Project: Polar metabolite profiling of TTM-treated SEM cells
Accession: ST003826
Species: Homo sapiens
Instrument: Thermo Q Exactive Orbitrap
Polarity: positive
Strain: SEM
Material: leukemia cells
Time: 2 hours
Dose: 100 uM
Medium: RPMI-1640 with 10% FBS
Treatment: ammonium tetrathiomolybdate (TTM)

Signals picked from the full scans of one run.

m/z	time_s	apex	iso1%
401.120	553	1.4e5	-
177.025	553	1.2e5	-
361.184	554	3.9e5	-
299.124	554	2.6e5	-
342.082	554	1.7e5	-
456.136	554	1.5e5	-
357.082	554	1.2e5	-
197.056	554	1.0e5	-
168.158	554	9.5e4	-
223.093	555	1.9e5	-
215.103	555	1.1e5	-
129.103	555	1.0e5	-
209.085	556	1.5e5	-
198.150	556	1.5e5	-
470.152	556	1.4e5	-
311.088	556	1.4e5	-
264.072	556	1.2e5	-
345.082	557	5.5e5	-
247.045	557	3.3e5	-
313.144	557	1.5e5	-
158.045	557	1.3e5	-
287.077	557	1.3e5	-
323.118	557	1.1e5	-
327.072	559	4.6e5	-
287.097	559	1.6e5	-
513.158	559	1.4e5	-
322.078	559	1.2e5	-
284.098	559	1.2e5	-
228.051	560	3.9e5	-
426.162	560	1.9e5	-
365.120	560	1.4e5	-
100.076	561	2.1e5	-
412.146	561	1.2e5	-
117.139	561	1.1e5	-
109.102	561	1.1e5	-
191.067	562	4.9e5	-
312.081	562	4.3e5	-
358.078	562	2.7e5	-
332.109	562	2.6e5	-
249.120	562	2.5e5	-
236.125	562	1.7e5	-
486.146	562	1.3e5	-
403.086	563	6.1e5	-
375.092	563	4.5e5	-
186.197	563	3.6e5	-
537.043	563	3.3e5	-
87.044	563	3.0e5	-
248.125	563	2.7e5	-
457.305	563	2.6e5	-
101.060	563	2.6e5	-
145.061	563	2.4e5	-
213.049	563	1.6e5	-
267.098	563	1.5e5	-
283.093	563	1.5e5	-
203.103	563	1.4e5	-
227.114	563	1.2e5	-
185.165	563	1.0e5	-
246.109	564	6.3e5	-
193.083	564	6.0e5	-
433.097	564	2.9e5	-
347.109	564	2.5e5	-
228.099	564	2.3e5	-
191.165	564	2.2e5	-
370.146	564	2.0e5	-
434.131	564	1.6e5	-
230.114	564	1.5e5	-
468.136	564	1.5e5	-
419.060	564	1.5e5	-
432.114	564	1.3e5	-
361.076	564	1.2e5	-
366.140	564	1.1e5	-
330.130	566	4.7e5	-
229.082	566	3.8e5	-
184.109	566	3.6e5	-
210.097	566	2.4e5	-
139.018	566	1.7e5	-
347.098	566	1.3e5	-
299.117	567	3.8e5	-
402.104	567	1.9e5	-
316.114	567	1.8e5	-
328.067	568	4.9e5	-
338.120	568	4.3e5	-
110.072	568	4.2e5	-
126.055	568	4.0e5	-
528.158	568	3.7e5	-
89.108	568	2.4e5	-
384.115	568	2.1e5	-
340.136	568	2.0e5	-
196.061	568	1.9e5	-
97.029	568	1.8e5	-
498.147	568	1.8e5	-
160.181	568	1.6e5	-
274.104	568	1.5e5	-
243.062	568	1.2e5	-
96.045	569	7.3e5	-
274.056	569	6.6e5	-
194.085	569	4.0e5	-
145.050	569	3.4e5	-
226.038	569	3.1e5	-
201.059	569	2.6e5	-
238.046	569	2.4e5	-
266.124	569	2.4e5	-
349.125	569	2.0e5	-
248.113	569	1.6e5	-
372.093	569	1.6e5	-
341.099	569	1.5e5	-
244.166	569	1.3e5	-
472.131	569	1.3e5	-
358.114	569	1.3e5	-
218.103	569	1.2e5	-
150.077	570	9.8e5	-
149.058	570	9.6e5	-
136.064	570	9.2e5	-
160.061	570	6.3e5	-
130.046	570	4.4e5	-
115.039	570	3.2e5	-
391.175	570	3.0e5	-
192.025	570	2.9e5	-
256.046	570	2.5e5	-
234.052	570	2.4e5	-
448.365	570	1.6e5	-
544.176	570	1.2e5	-
131.034	571	5.8e5	-
110.057	571	5.7e5	-
346.114	571	4.0e5	-
306.083	571	3.7e5	-
86.097	571	2.1e5	-
127.039	571	2.1e5	-
452.141	571	1.9e5	-
250.051	571	1.5e5	-
358.125	571	1.5e5	-
158.082	571	1.3e5	-
340.029	572	9.6e5	-
148.053	572	5.9e5	-
516.155	572	3.9e5	-
85.029	572	3.1e5	-
263.050	572	2.8e5	-
184.090	572	2.4e5	-
153.071	572	1.5e5	-
500.163	572	1.5e5	-
444.114	572	1.4e5	-
129.139	572	1.3e5	-
164.056	574	6.2e5	-
538.137	574	3.7e5	-
138.092	574	3.1e5	-
558.168	574	2.2e5	-
322.018	574	2.0e5	-
365.108	574	1.9e5	-
170.118	574	1.7e5	-
203.103	574	1.7e5	-
473.165	574	1.7e5	-
115.087	574	1.6e5	-
272.172	574	1.6e5	-
264.072	574	1.4e5	-
427.107	575	6.1e5	-
405.102	575	3.2e5	-
157.081	575	3.0e5	-
236.113	575	2.6e5	-
247.141	575	2.5e5	-
333.130	575	1.7e5	-
173.056	575	1.7e5	-
146.166	576	8.2e5	-
184.085	576	6.3e5	-
339.109	576	4.9e5	-
298.097	576	2.9e5	-
117.114	576	1.7e5	-
243.130	576	1.6e5	-
184.096	576	1.5e5	-
283.122	576	1.5e5	-
246.157	576	1.3e5	-
143.082	576	1.3e5	-
203.067	577	5.2e5	-
722.512	577	2.5e5	-
277.056	577	1.7e5	-
286.069	577	1.6e5	-
73.076	577	1.5e5	-
184.050	577	1.3e5	-
395.162	578	5.8e5	-
284.033	578	2.7e5	-
389.121	578	2.6e5	-
168.066	578	2.1e5	-
207.059	578	2.0e5	-
112.095	578	1.7e5	-
252.138	578	1.7e5	-
275.040	578	1.5e5	-
156.042	579	4.2e5	-
223.101	579	2.6e5	-
312.129	579	1.3e5	-
691.141	580	5.3e5	-
167.046	580	1.1e5	-
710.119	582	7.4e5	31
563.124	582	3.9e5	-
192.051	582	3.0e5	-
164.092	582	2.2e5	-
560.080	582	2.1e5	-
371.110	582	1.6e5	-
395.997	582	1.2e5	-
139.056	583	6.8e5	-
315.081	583	4.3e5	-
505.110	583	3.0e5	-
